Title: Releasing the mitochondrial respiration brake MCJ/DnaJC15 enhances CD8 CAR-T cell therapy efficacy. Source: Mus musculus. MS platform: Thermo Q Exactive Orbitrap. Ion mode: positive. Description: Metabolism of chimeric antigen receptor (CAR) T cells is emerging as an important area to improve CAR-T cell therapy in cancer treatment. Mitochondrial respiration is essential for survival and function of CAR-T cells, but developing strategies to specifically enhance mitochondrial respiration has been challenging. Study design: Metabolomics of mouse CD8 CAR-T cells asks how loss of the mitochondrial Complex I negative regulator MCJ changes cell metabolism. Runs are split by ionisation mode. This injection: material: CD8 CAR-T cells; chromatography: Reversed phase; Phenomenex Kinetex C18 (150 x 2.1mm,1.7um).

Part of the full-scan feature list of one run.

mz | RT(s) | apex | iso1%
213.142 | 227 | 1.3e5 | -
122.097 | 227 | 1.2e5 | -
103.956 | 227 | 1.0e5 | -
84.081 | 227 | 9.4e4 | -
128.144 | 227 | 9.3e4 | -
620.393 | 227 | 6.5e4 | -
608.393 | 227 | 5.5e4 | -
117.139 | 227 | 9.8e5 | -
100.112 | 227 | 8.1e5 | -
173.201 | 227 | 7.5e5 | -
200.972 | 227 | 3.2e5 | -
224.989 | 227 | 2.8e5 | -
221.994 | 227 | 1.5e5 | -
94.546 | 227 | 1.1e6 | -
300.278 | 227 | 4.2e5 | -
315.929 | 227 | 2.4e5 | -
112.517 | 227 | 1.2e6 | -
400.764 | 227 | 1.1e6 | 52
291.890 | 227 | 9.2e5 | -
91.006 | 227 | 9.1e5 | -
481.713 | 227 | 8.8e5 | 62
334.912 | 227 | 8.3e5 | -
293.885 | 227 | 7.9e5 | -
482.711 | 227 | 7.2e5 | 61
133.031 | 227 | 6.7e5 | -
132.032 | 227 | 6.0e5 | -
101.012 | 227 | 5.2e5 | -
411.788 | 227 | 4.8e5 | -
786.530 | 227 | 4.7e5 | 102
92.005 | 227 | 4.4e5 | -
411.286 | 227 | 4.4e5 | -
502.227 | 227 | 4.0e5 | 76
83.038 | 227 | 3.7e5 | -
93.503 | 227 | 3.5e5 | -
503.225 | 227 | 3.3e5 | -
114.518 | 227 | 3.1e5 | -
354.932 | 227 | 2.6e5 | -
79.997 | 227 | 2.3e5 | -
423.743 | 227 | 2.3e5 | -
124.964 | 227 | 2.1e5 | -
307.900 | 227 | 2.1e5 | -
251.733 | 227 | 1.9e5 | -
298.966 | 227 | 1.7e5 | -
210.013 | 227 | 1.7e5 | -
414.780 | 227 | 1.5e5 | -
862.495 | 227 | 1.5e5 | -
330.916 | 228 | 1.2e6 | -
69.994 | 228 | 1.2e6 | -
181.014 | 228 | 1.1e6 | -
101.509 | 228 | 1.0e6 | -
478.330 | 228 | 9.2e5 | 29
123.040 | 228 | 8.5e5 | -
161.970 | 228 | 8.3e5 | -
92.006 | 228 | 7.9e5 | -
211.011 | 228 | 7.1e5 | -
190.978 | 228 | 7.0e5 | -
114.558 | 228 | 6.4e5 | -
120.526 | 228 | 6.3e5 | -
371.264 | 228 | 5.6e5 | 42
291.885 | 228 | 5.6e5 | -
248.164 | 228 | 5.3e5 | -
98.961 | 228 | 5.2e5 | -
120.026 | 228 | 5.2e5 | -
472.727 | 228 | 5.1e5 | 51
142.984 | 228 | 4.7e5 | -
74.032 | 228 | 4.6e5 | -
83.536 | 228 | 4.5e5 | -
401.762 | 228 | 4.2e5 | 55
78.999 | 228 | 4.1e5 | -
402.764 | 228 | 3.9e5 | -
70.991 | 228 | 3.9e5 | -
394.242 | 228 | 3.8e5 | -
182.022 | 228 | 3.8e5 | -
558.998 | 228 | 3.6e5 | -
431.756 | 228 | 3.5e5 | -
152.047 | 228 | 3.4e5 | -
160.984 | 228 | 3.4e5 | -
332.911 | 228 | 3.4e5 | -
860.495 | 228 | 3.3e5 | -
337.167 | 228 | 3.3e5 | -
108.518 | 228 | 3.1e5 | -
404.743 | 228 | 2.9e5 | -
403.781 | 228 | 2.8e5 | -
99.969 | 228 | 2.6e5 | -
97.969 | 228 | 2.5e5 | -
128.019 | 228 | 2.4e5 | -
100.957 | 228 | 2.3e5 | -
213.010 | 228 | 2.2e5 | -
493.722 | 228 | 2.2e5 | -
133.974 | 228 | 2.0e5 | -
255.939 | 228 | 2.0e5 | -
174.957 | 228 | 2.0e5 | -
147.952 | 228 | 1.9e5 | -
555.678 | 228 | 1.9e5 | -
339.163 | 228 | 1.5e5 | -
317.660 | 228 | 1.4e5 | -
798.535 | 228 | 1.3e5 | -
94.546 | 228 | 1.2e6 | -
90.007 | 228 | 1.1e6 | -
271.917 | 228 | 1.1e6 | -
287.889 | 228 | 1.1e6 | -
480.713 | 228 | 1.0e6 | 46
140.962 | 228 | 1.0e6 | -
70.013 | 228 | 8.7e5 | -
100.011 | 228 | 8.2e5 | -
123.049 | 228 | 8.1e5 | -
143.997 | 228 | 8.1e5 | -
138.995 | 228 | 8.0e5 | -
112.967 | 228 | 7.7e5 | -
153.993 | 228 | 7.6e5 | -
185.997 | 228 | 7.2e5 | -
408.745 | 228 | 7.1e5 | 45
134.530 | 228 | 6.2e5 | -
273.917 | 228 | 5.6e5 | -
130.035 | 228 | 4.9e5 | -
157.988 | 228 | 4.9e5 | -
386.256 | 228 | 4.9e5 | -
154.486 | 228 | 4.8e5 | -
224.012 | 228 | 4.8e5 | -
74.531 | 228 | 4.7e5 | -
312.943 | 228 | 4.2e5 | -
145.981 | 228 | 4.1e5 | -
421.265 | 228 | 4.1e5 | -
84.960 | 228 | 4.0e5 | -
137.988 | 228 | 3.9e5 | -
200.996 | 228 | 3.7e5 | -
208.015 | 228 | 3.6e5 | -
403.743 | 228 | 3.5e5 | -
169.046 | 228 | 3.4e5 | -
391.754 | 228 | 3.4e5 | 74
174.999 | 228 | 3.4e5 | -
175.492 | 228 | 3.3e5 | -
101.010 | 228 | 3.2e5 | -
785.530 | 228 | 3.0e5 | 91
99.011 | 228 | 2.8e5 | -
169.984 | 228 | 2.8e5 | -
314.943 | 228 | 2.8e5 | -
92.004 | 228 | 2.8e5 | -
423.770 | 228 | 2.7e5 | -
82.019 | 228 | 2.7e5 | -
799.538 | 228 | 2.6e5 | 59
286.892 | 228 | 2.6e5 | -
196.994 | 228 | 2.6e5 | -
451.738 | 228 | 2.5e5 | -
203.022 | 228 | 2.5e5 | -
788.614 | 228 | 2.4e5 | -
131.022 | 228 | 2.3e5 | -
119.957 | 228 | 2.2e5 | -
92.522 | 228 | 2.2e5 | -
103.032 | 228 | 2.1e5 | -
370.355 | 228 | 2.0e5 | -
297.146 | 228 | 1.9e5 | -
580.361 | 228 | 1.8e5 | -
133.030 | 228 | 1.7e5 | -
83.039 | 228 | 1.7e5 | -
622.408 | 228 | 1.6e5 | -
116.962 | 228 | 1.5e5 | -
110.519 | 228 | 1.2e6 | -
343.286 | 228 | 1.0e6 | 63
159.969 | 228 | 9.8e5 | -
328.915 | 228 | 8.5e5 | -
82.022 | 228 | 8.4e5 | -
91.028 | 228 | 7.0e5 | -
385.754 | 228 | 6.1e5 | -
479.714 | 228 | 5.6e5 | 64
102.533 | 228 | 5.6e5 | -
399.740 | 228 | 5.3e5 | 43
183.986 | 228 | 5.1e5 | -
471.727 | 228 | 4.8e5 | -
419.275 | 228 | 4.0e5 | -
83.517 | 228 | 3.8e5 | -
97.992 | 228 | 3.8e5 | -
400.740 | 228 | 3.1e5 | -
858.496 | 228 | 2.8e5 | 65
208.039 | 228 | 2.7e5 | -
393.259 | 228 | 2.5e5 | -
171.006 | 228 | 2.3e5 | -
119.514 | 228 | 2.3e5 | -
463.740 | 228 | 2.3e5 | -
200.000 | 228 | 2.3e5 | -
420.756 | 228 | 2.1e5 | -
87.004 | 228 | 2.0e5 | -
163.491 | 228 | 2.0e5 | -
357.302 | 228 | 2.0e5 | -
504.346 | 228 | 1.9e5 | -
410.762 | 228 | 1.8e5 | -
152.995 | 228 | 9.1e5 | -
393.740 | 228 | 7.8e5 | -
104.031 | 228 | 7.5e5 | -
405.750 | 228 | 7.1e5 | -
77.999 | 228 | 6.3e5 | -
139.018 | 228 | 4.8e5 | -
155.991 | 228 | 3.4e5 | -
418.748 | 228 | 3.2e5 | -
196.017 | 228 | 2.8e5 | -
79.018 | 228 | 2.7e5 | -
131.055 | 228 | 2.2e5 | -
133.975 | 228 | 2.1e5 | -
267.647 | 228 | 1.7e5 | -
791.562 | 228 | 1.5e5 | -
729.592 | 228 | 1.5e5 | -
703.575 | 229 | 8.0e5 | 44
496.340 | 229 | 7.8e5 | 28
108.023 | 229 | 5.2e5 | -
137.037 | 229 | 4.6e5 | -
131.023 | 229 | 2.7e5 | -
129.536 | 229 | 2.6e5 | -
522.356 | 229 | 2.6e5 | -
594.377 | 229 | 2.5e5 | -
161.995 | 229 | 2.5e5 | -
415.261 | 229 | 1.9e5 | -
285.894 | 229 | 1.5e5 | -
846.549 | 229 | 1.2e5 | -
434.306 | 229 | 1.2e5 | -
99.014 | 229 | 1.1e6 | -
90.005 | 229 | 3.8e5 | -
105.016 | 229 | 3.1e5 | -
112.528 | 229 | 3.1e5 | -
131.035 | 229 | 2.9e5 | -
427.261 | 229 | 2.6e5 | -
114.964 | 229 | 2.3e5 | -
83.061 | 229 | 3.9e5 | -
296.146 | 229 | 3.1e5 | -
352.291 | 229 | 3.0e5 | -
125.530 | 229 | 2.7e5 | -
150.988 | 229 | 1.9e5 | -
127.972 | 229 | 1.4e5 | -
221.994 | 229 | 1.1e5 | -
113.021 | 229 | 1.1e5 | -
195.102 | 229 | 1.0e5 | -
126.972 | 230 | 1.2e6 | -
524.371 | 230 | 3.0e5 | -
168.999 | 230 | 2.3e5 | -
165.983 | 230 | 2.3e5 | -
96.011 | 230 | 1.6e5 | -
438.758 | 230 | 1.6e5 | -
115.527 | 230 | 1.4e5 | -
89.011 | 230 | 1.3e5 | -
523.359 | 230 | 9.2e4 | -
97.515 | 230 | 1.1e6 | -
193.504 | 230 | 3.4e5 | -
117.024 | 230 | 2.0e5 | -
102.553 | 230 | 1.2e5 | -
544.340 | 230 | 1.1e5 | -
117.139 | 230 | 9.1e4 | -
99.013 | 230 | 4.4e5 | -
181.996 | 230 | 2.9e5 | -
445.766 | 230 | 2.3e5 | 55
166.991 | 230 | 2.2e5 | -
125.964 | 230 | 2.1e5 | -
300.278 | 230 | 1.3e5 | -
68.993 | 230 | 8.9e5 | -
178.991 | 230 | 4.9e5 | -
172.991 | 230 | 2.3e5 | -
305.899 | 230 | 8.9e4 | -
456.711 | 230 | 8.2e4 | -
125.038 | 230 | 5.4e4 | -
458.774 | 231 | 1.6e5 | -
453.764 | 231 | 1.1e5 | -
595.381 | 231 | 9.0e4 | -
263.237 | 231 | 9.0e4 | -
413.779 | 231 | 8.5e4 | -
131.035 | 231 | 2.4e5 | -
100.014 | 231 | 2.1e5 | -
105.520 | 231 | 8.1e4 | -
459.782 | 231 | 8.1e4 | -
153.033 | 231 | 5.1e4 | -
156.994 | 231 | 4.7e4 | -
297.513 | 231 | 1.3e5 | -
154.986 | 231 | 9.1e4 | -
275.938 | 231 | 7.6e4 | -
83.039 | 231 | 7.0e4 | -
175.480 | 231 | 5.9e4 | -
313.929 | 231 | 5.6e4 | -
201.976 | 232 | 1.7e5 | -
448.291 | 232 | 1.5e5 | -
154.994 | 232 | 8.5e4 | -
251.939 | 232 | 6.9e4 | -
98.016 | 232 | 7.5e4 | -
280.263 | 232 | 7.2e4 | -
176.952 | 232 | 6.6e4 | -
94.546 | 232 | 2.8e5 | -
138.480 | 232 | 1.6e5 | -
286.906 | 232 | 1.5e5 | -
201.991 | 232 | 8.2e4 | -
439.260 | 232 | 6.7e4 | -
131.974 | 233 | 5.6e5 | -
201.976 | 233 | 2.1e5 | -
90.028 | 233 | 6.8e4 | -
459.276 | 233 | 6.7e4 | -
147.031 | 233 | 6.5e4 | -
204.967 | 233 | 4.6e4 | -
68.993 | 233 | 9.6e5 | -
94.547 | 233 | 1.8e5 | -
213.983 | 233 | 1.1e5 | -
318.887 | 233 | 8.1e4 | -
175.090 | 233 | 7.3e4 | -
283.910 | 233 | 2.5e5 | -
119.029 | 233 | 1.2e5 | -
847.723 | 233 | 9.5e4 | -
199.975 | 233 | 8.0e4 | -
113.017 | 233 | 1.1e6 | -
113.519 | 233 | 1.3e5 | -
348.070 | 233 | 9.9e4 | -
181.996 | 233 | 8.9e4 | -
121.065 | 233 | 5.4e4 | -
173.030 | 234 | 6.9e5 | -
266.938 | 234 | 2.7e5 | -
81.520 | 234 | 1.2e5 | -
242.884 | 234 | 9.5e4 | -
611.839 | 234 | 7.2e4 | -
239.889 | 234 | 6.4e4 | -
199.029 | 234 | 7.9e5 | 8
241.884 | 234 | 6.0e5 | -
284.911 | 234 | 3.5e5 | -
171.034 | 234 | 1.6e5 | -
225.911 | 234 | 1.5e5 | -
132.531 | 234 | 6.9e5 | -
250.960 | 234 | 1.1e5 | -
94.003 | 234 | 9.1e4 | -
363.284 | 234 | 6.1e4 | -
847.869 | 234 | 5.4e4 | -
357.473 | 234 | 1.2e5 | -
369.288 | 234 | 1.0e5 | -
354.841 | 234 | 1.0e5 | -
332.893 | 234 | 7.8e4 | -
193.989 | 234 | 7.6e4 | -
243.884 | 234 | 6.1e4 | -
249.913 | 234 | 4.7e4 | -
280.915 | 235 | 2.4e5 | -
259.894 | 235 | 1.8e5 | -
355.612 | 235 | 1.3e5 | -
257.928 | 235 | 1.0e5 | -
238.943 | 235 | 7.7e4 | -
106.992 | 235 | 6.8e4 | -
152.071 | 235 | 5.3e4 | -
307.511 | 235 | 3.6e5 | -
791.074 | 235 | 1.2e5 | -
846.723 | 235 | 1.2e5 | -
296.003 | 235 | 8.0e4 | -
741.759 | 235 | 1.0e5 | -
254.915 | 235 | 7.0e4 | -
170.961 | 235 | 6.0e4 | -
790.342 | 236 | 1.6e5 | -
911.162 | 236 | 1.5e5 | -
357.281 | 236 | 1.3e5 | -
172.956 | 236 | 7.5e5 | -
790.142 | 236 | 3.4e5 | -
113.517 | 236 | 2.3e5 | -
345.274 | 236 | 8.2e4 | -
283.283 | 236 | 5.5e4 | -
911.548 | 236 | 3.2e5 | -
351.277 | 236 | 9.7e4 | -
912.930 | 236 | 9.5e4 | -
847.722 | 236 | 8.1e4 | -
308.012 | 236 | 7.7e4 | -
648.678 | 236 | 6.5e4 | -
253.216 | 236 | 5.6e4 | -
846.223 | 237 | 3.9e5 | -
790.076 | 237 | 2.4e5 | -
89.509 | 237 | 1.4e5 | -
847.364 | 237 | 1.2e5 | -
92.006 | 237 | 7.1e4 | -
97.969 | 237 | 4.8e4 | -
911.317 | 237 | 3.0e5 | -
93.004 | 237 | 1.9e5 | -
740.696 | 237 | 1.9e5 | -
740.821 | 237 | 1.6e5 | -
740.635 | 237 | 1.6e5 | -
912.855 | 237 | 1.4e5 | 90
911.394 | 237 | 3.9e5 | -
846.581 | 237 | 3.7e5 | -
847.652 | 237 | 1.2e5 | -
176.952 | 237 | 6.5e4 | -
846.294 | 237 | 3.3e5 | -
846.437 | 237 | 3.1e5 | 53
911.471 | 237 | 3.0e5 | 31
286.997 | 237 | 1.8e5 | -
912.625 | 237 | 1.8e5 | -
740.759 | 237 | 1.6e5 | -
912.546 | 237 | 1.4e5 | -
74.032 | 237 | 1.2e5 | -
919.314 | 237 | 1.1e5 | -
847.866 | 237 | 7.8e4 | -
117.025 | 237 | 7.7e4 | -
789.942 | 238 | 2.8e5 | -
911.702 | 238 | 2.6e5 | -
789.875 | 238 | 1.9e5 | 118
846.151 | 238 | 1.8e5 | 144
846.724 | 238 | 1.6e5 | -
789.741 | 238 | 1.4e5 | -
337.602 | 238 | 1.4e5 | -
343.476 | 238 | 9.7e4 | -
792.074 | 238 | 8.5e4 | -
648.510 | 238 | 8.1e4 | -
153.127 | 238 | 5.1e4 | -
98.984 | 238 | 5.0e4 | -
790.008 | 238 | 3.2e5 | 41
577.967 | 238 | 2.3e5 | -
847.580 | 238 | 1.3e5 | -
